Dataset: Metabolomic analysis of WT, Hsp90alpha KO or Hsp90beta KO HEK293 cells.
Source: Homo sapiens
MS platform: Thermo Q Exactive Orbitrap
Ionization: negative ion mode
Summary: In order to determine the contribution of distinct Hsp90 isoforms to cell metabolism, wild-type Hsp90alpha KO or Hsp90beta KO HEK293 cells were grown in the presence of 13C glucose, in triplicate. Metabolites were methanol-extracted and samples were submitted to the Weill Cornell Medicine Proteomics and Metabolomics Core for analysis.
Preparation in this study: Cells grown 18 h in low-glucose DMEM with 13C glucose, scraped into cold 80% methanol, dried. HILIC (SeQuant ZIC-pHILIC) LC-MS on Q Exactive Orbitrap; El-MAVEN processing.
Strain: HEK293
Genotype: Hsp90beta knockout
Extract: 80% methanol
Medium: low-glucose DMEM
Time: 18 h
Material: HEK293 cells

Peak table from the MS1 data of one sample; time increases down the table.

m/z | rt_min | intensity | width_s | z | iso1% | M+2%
137.004 | 17.42 | 1.1e5 | 102 | - | - | -
318.877 | 17.42 | 8.9e4 | 20 | - | - | -
305.023 | 17.42 | 8.0e4 | 18 | - | - | -
118.970 | 17.42 | 5.8e4 | 24 | - | - | -
207.009 | 17.42 | 4.3e4 | 120 | - | - | -
201.025 | 17.44 | 5.0e5 | 127 | 1 | 11 | 15
280.921 | 17.44 | 1.1e5 | 70 | - | - | -
204.971 | 17.44 | 4.8e4 | 18 | - | - | -
342.978 | 17.44 | 3.9e4 | 75 | - | - | -
141.011 | 17.44 | 3.2e4 | 20 | - | - | -
198.918 | 17.46 | 2.7e5 | 96 | - | - | -
99.006 | 17.46 | 2.5e5 | 92 | - | - | -
282.958 | 17.46 | 1.8e5 | 21 | - | - | -
116.973 | 17.46 | 1.8e5 | 84 | - | - | -
263.035 | 17.46 | 1.0e5 | 139 | - | - | -
214.981 | 17.46 | 4.9e4 | 24 | - | - | -
416.854 | 17.46 | 3.7e4 | 16 | - | - | -
219.007 | 17.46 | 3.5e4 | 24 | - | - | -
142.996 | 17.46 | 3.3e4 | 76 | - | - | -
112.937 | 17.46 | 3.2e4 | 7 | - | - | -
446.964 | 17.46 | 3.2e4 | 15 | - | - | -
258.926 | 17.48 | 2.1e5 | 91 | - | - | -
127.001 | 17.48 | 1.9e5 | 87 | - | - | -
283.029 | 17.48 | 1.1e5 | 74 | - | - | -
213.026 | 17.48 | 7.6e4 | 287 | - | - | -
299.007 | 17.48 | 5.9e4 | 71 | - | - | -
143.021 | 17.48 | 5.3e4 | 26 | - | - | -
260.963 | 17.48 | 4.3e4 | 92 | - | - | -
133.014 | 17.53 | 5.1e5 | 4 | - | - | -
72.993 | 17.53 | 2.3e5 | 4 | - | - | -
85.004 | 17.53 | 1.2e5 | 4 | - | - | -
83.025 | 18.08 | 2.0e5 | 6 | - | - | -
141.017 | 18.08 | 1.4e5 | 6 | - | - | -
103.004 | 18.10 | 2.5e5 | 6 | 1 | 3 | -
72.993 | 18.10 | 1.6e5 | 11 | - | - | -
149.009 | 18.10 | 1.0e5 | 8 | 1 | 4 | -
102.020 | 18.10 | 9.8e4 | 17 | - | - | -
88.988 | 18.10 | 6.8e4 | 11 | - | - | -
90.020 | 18.10 | 5.3e4 | 15 | - | - | -
103.999 | 18.10 | 4.6e4 | 14 | - | - | -
118.999 | 18.10 | 3.9e4 | 15 | - | - | -
118.015 | 18.10 | 3.9e4 | 14 | - | - | -
89.024 | 18.10 | 3.8e4 | 10 | - | - | -
132.030 | 18.12 | 6.4e4 | 17 | - | - | -
96.009 | 18.12 | 5.5e4 | 14 | - | - | -
130.015 | 18.12 | 3.8e4 | 12 | 1 | 4 | -
126.965 | 18.15 | 5.7e4 | 8 | - | - | -
111.020 | 18.15 | 4.0e4 | 10 | - | - | -
138.020 | 18.17 | 4.5e4 | 10 | - | - | -
75.009 | 18.22 | 5.1e5 | 7 | - | - | -
84.009 | 18.22 | 6.7e4 | 11 | - | - | -
98.025 | 18.24 | 4.4e5 | 17 | - | - | -
85.004 | 18.24 | 1.4e5 | 14 | - | - | -
103.004 | 18.24 | 1.4e5 | 8 | - | - | -
114.020 | 18.24 | 1.2e5 | 14 | - | - | -
145.963 | 18.24 | 7.4e4 | 12 | - | - | -
126.965 | 18.24 | 7.2e4 | 6 | - | - | -
116.035 | 18.24 | 6.5e4 | 7 | - | - | -
89.996 | 18.24 | 4.4e4 | 14 | - | - | -
100.004 | 18.24 | 4.2e4 | 15 | - | - | -
112.986 | 18.24 | 4.2e4 | 19 | - | - | -
112.004 | 18.24 | 4.0e4 | 14 | - | - | -
74.025 | 18.24 | 3.9e4 | 15 | - | - | -
86.025 | 18.26 | 5.0e4 | 15 | - | - | -
97.041 | 18.26 | 4.4e4 | 8 | - | - | -
232.975 | 18.33 | 7.7e4 | 11 | - | - | -
102.020 | 18.35 | 1.2e5 | 8 | - | - | -
114.020 | 18.35 | 1.1e5 | 4 | - | - | -
88.988 | 18.38 | 5.1e4 | 7 | - | - | -
126.965 | 18.38 | 4.4e4 | 6 | - | - | -
133.014 | 18.40 | 3.8e5 | 19 | 1 | 4 | -
84.009 | 18.40 | 1.0e5 | 7 | - | - | -
88.004 | 18.40 | 7.3e4 | 8 | - | - | -
90.020 | 18.40 | 4.7e4 | 8 | - | - | -
149.009 | 18.40 | 4.1e4 | 12 | - | - | -
114.020 | 18.42 | 1.4e5 | 6 | - | - | -
118.015 | 18.42 | 3.9e4 | 18 | - | - | -
103.004 | 18.45 | 1.3e5 | 19 | - | - | -
86.025 | 18.45 | 6.9e4 | 10 | 1 | 5 | -
114.020 | 18.47 | 1.7e5 | 19 | - | - | -
88.004 | 18.47 | 7.5e4 | 6 | - | - | -
132.030 | 18.47 | 6.6e4 | 12 | - | - | -
89.996 | 18.47 | 4.6e4 | 62 | - | - | -
103.999 | 18.47 | 3.2e4 | 22 | - | - | -
126.965 | 18.49 | 6.3e4 | 8 | - | - | -
136.052 | 18.49 | 6.3e4 | 8 | - | - | -
115.051 | 18.56 | 3.8e4 | 14 | - | - | -
74.025 | 18.58 | 6.9e4 | 17 | - | - | -
136.052 | 18.61 | 8.2e4 | 10 | - | - | -
132.030 | 18.61 | 7.5e4 | 8 | - | - | -
84.009 | 18.77 | 1.5e5 | 15 | 1 | 4 | -
145.963 | 18.77 | 8.6e4 | 39 | - | - | -
85.004 | 18.81 | 2.9e5 | 26 | - | - | -
118.015 | 18.84 | 4.0e4 | 45 | - | - | -
155.002 | 18.90 | 7.1e4 | 26 | - | - | -
126.965 | 19.00 | 9.0e4 | 32 | - | - | -
90.020 | 19.00 | 7.9e4 | 58 | - | - | -
141.017 | 19.07 | 5.0e5 | 34 | - | - | -
121.041 | 19.20 | 5.5e4 | 32 | - | - | -
121.041 | 19.39 | 6.6e4 | 14 | - | - | -
171.103 | 19.48 | 4.6e4 | 14 | - | - | -
181.947 | 19.50 | 2.7e5 | 18 | - | - | -
146.966 | 19.50 | 1.8e5 | 18 | - | - | -
159.965 | 19.50 | 1.3e5 | 19 | - | - | -
314.905 | 19.50 | 9.2e4 | 12 | - | - | -
132.946 | 19.50 | 8.3e4 | 19 | - | - | -
320.062 | 19.50 | 6.2e4 | 14 | - | - | -
292.923 | 19.50 | 5.6e4 | 11 | - | - | -
143.035 | 19.50 | 5.4e4 | 18 | - | - | -
118.952 | 19.50 | 5.4e4 | 16 | - | - | -
221.060 | 19.50 | 4.9e4 | 11 | - | - | -
135.945 | 19.50 | 4.7e4 | 10 | - | - | -
336.887 | 19.50 | 4.2e4 | 10 | - | - | -
210.028 | 19.50 | 4.0e4 | 16 | - | - | -
128.072 | 19.50 | 3.9e4 | 16 | - | - | -
256.236 | 19.50 | 3.6e4 | 16 | - | - | -
120.038 | 19.52 | 1.3e5 | 18 | - | - | -
154.928 | 19.52 | 1.1e5 | 12 | - | - | -
137.004 | 19.52 | 9.5e4 | 14 | - | - | -
142.020 | 19.52 | 8.4e4 | 12 | - | - | -
99.006 | 19.52 | 7.6e4 | 13 | - | - | -
94.981 | 19.52 | 7.3e4 | 26 | - | - | -
306.077 | 19.52 | 6.5e4 | 14 | - | - | -
198.918 | 19.52 | 6.0e4 | 11 | - | - | -
227.202 | 19.52 | 6.0e4 | 15 | - | - | -
158.082 | 19.52 | 5.7e4 | 16 | - | - | -
87.045 | 19.52 | 5.2e4 | 14 | - | - | -
116.973 | 19.52 | 5.1e4 | 10 | - | - | -
233.155 | 19.52 | 4.0e4 | 21 | - | - | -
263.035 | 19.52 | 3.9e4 | 10 | - | - | -
257.176 | 19.52 | 3.8e4 | 16 | - | - | -
185.155 | 19.52 | 3.4e4 | 11 | - | - | -
250.145 | 19.52 | 3.2e4 | 21 | - | - | -
156.925 | 19.52 | 3.2e4 | 15 | - | - | -
94.991 | 19.56 | 1.4e5 | 22 | - | - | -
114.031 | 19.58 | 4.3e5 | 11 | - | - | -
73.017 | 19.58 | 3.7e5 | 11 | - | - | -
96.033 | 19.58 | 3.6e5 | 12 | - | - | -
123.031 | 19.58 | 2.8e5 | 12 | - | - | -
183.041 | 19.58 | 2.8e5 | 12 | - | - | -
157.025 | 19.58 | 2.6e5 | 12 | - | - | -
172.028 | 19.58 | 2.5e5 | 12 | - | - | -
104.035 | 19.58 | 1.8e5 | 12 | - | - | -
88.988 | 19.58 | 1.3e5 | 10 | - | - | -
132.030 | 19.60 | 5.3e5 | 12 | - | - | -
118.005 | 19.60 | 5.3e5 | 6 | - | - | -
117.021 | 19.60 | 5.3e5 | 10 | - | - | -
143.036 | 19.60 | 5.3e5 | 12 | - | - | -
131.046 | 19.60 | 5.3e5 | 10 | - | - | -
142.062 | 19.60 | 5.3e5 | 12 | - | - | -
97.004 | 19.60 | 5.1e5 | 11 | - | - | -
144.030 | 19.60 | 4.9e5 | 11 | - | - | -
128.047 | 19.60 | 4.9e5 | 12 | - | - | -
195.052 | 19.60 | 4.8e5 | 12 | - | - | -
159.031 | 19.60 | 4.6e5 | 12 | - | - | -
171.041 | 19.60 | 4.4e5 | 11 | - | - | -
166.026 | 19.60 | 4.4e5 | 12 | - | - | -
103.017 | 19.60 | 4.4e5 | 6 | - | - | -
90.020 | 19.60 | 4.3e5 | 10 | - | - | -
136.015 | 19.60 | 4.3e5 | 12 | - | - | -
185.057 | 19.60 | 4.2e5 | 12 | - | - | -
82.017 | 19.60 | 4.2e5 | 10 | - | - | -
207.052 | 19.60 | 4.1e5 | 12 | - | - | -
96.020 | 19.60 | 4.0e5 | 12 | - | - | -
89.996 | 19.60 | 3.9e5 | 12 | - | - | -
130.087 | 19.60 | 3.8e5 | 19 | - | - | -
165.030 | 19.60 | 3.8e5 | 12 | - | - | -
154.026 | 19.60 | 3.8e5 | 12 | - | - | -
159.041 | 19.60 | 3.6e5 | 11 | - | - | -
192.041 | 19.60 | 3.6e5 | 11 | - | - | -
158.057 | 19.60 | 3.6e5 | 11 | - | - | -
119.049 | 19.60 | 3.4e5 | 12 | - | - | -
212.068 | 19.60 | 3.4e5 | 11 | - | - | -
142.026 | 19.60 | 3.4e5 | 12 | - | - | -
155.057 | 19.60 | 3.3e5 | 11 | - | - | -
129.067 | 19.60 | 3.2e5 | 12 | - | - | -
183.052 | 19.60 | 3.2e5 | 11 | - | - | -
102.010 | 19.60 | 3.2e5 | 11 | - | - | -
155.036 | 19.60 | 3.1e5 | 12 | - | - | -
173.057 | 19.60 | 3.0e5 | 12 | - | - | -
77.015 | 19.60 | 2.9e5 | 10 | - | - | -
187.072 | 19.60 | 2.9e5 | 12 | - | - | -
170.047 | 19.60 | 2.8e5 | 12 | - | - | -
153.042 | 19.60 | 2.8e5 | 12 | - | - | -
106.017 | 19.60 | 2.8e5 | 8 | - | - | -
103.004 | 19.60 | 2.8e5 | 12 | - | - | -
73.029 | 19.60 | 2.7e5 | 13 | - | - | -
130.015 | 19.60 | 2.6e5 | 11 | - | - | -
144.020 | 19.60 | 2.6e5 | 11 | - | - | -
118.014 | 19.60 | 2.6e5 | 10 | - | - | -
144.044 | 19.60 | 2.5e5 | 11 | - | - | -
204.052 | 19.60 | 2.5e5 | 10 | - | - | -
200.068 | 19.60 | 2.4e5 | 11 | - | - | -
151.015 | 19.60 | 2.3e5 | 11 | - | - | -
156.078 | 19.60 | 2.3e5 | 12 | - | - | -
194.068 | 19.60 | 2.3e5 | 11 | - | - | -
197.057 | 19.60 | 2.3e5 | 12 | - | - | -
91.004 | 19.60 | 2.2e5 | 11 | - | - | -
105.009 | 19.60 | 2.2e5 | 10 | - | - | -
135.044 | 19.60 | 2.2e5 | 8 | - | - | -
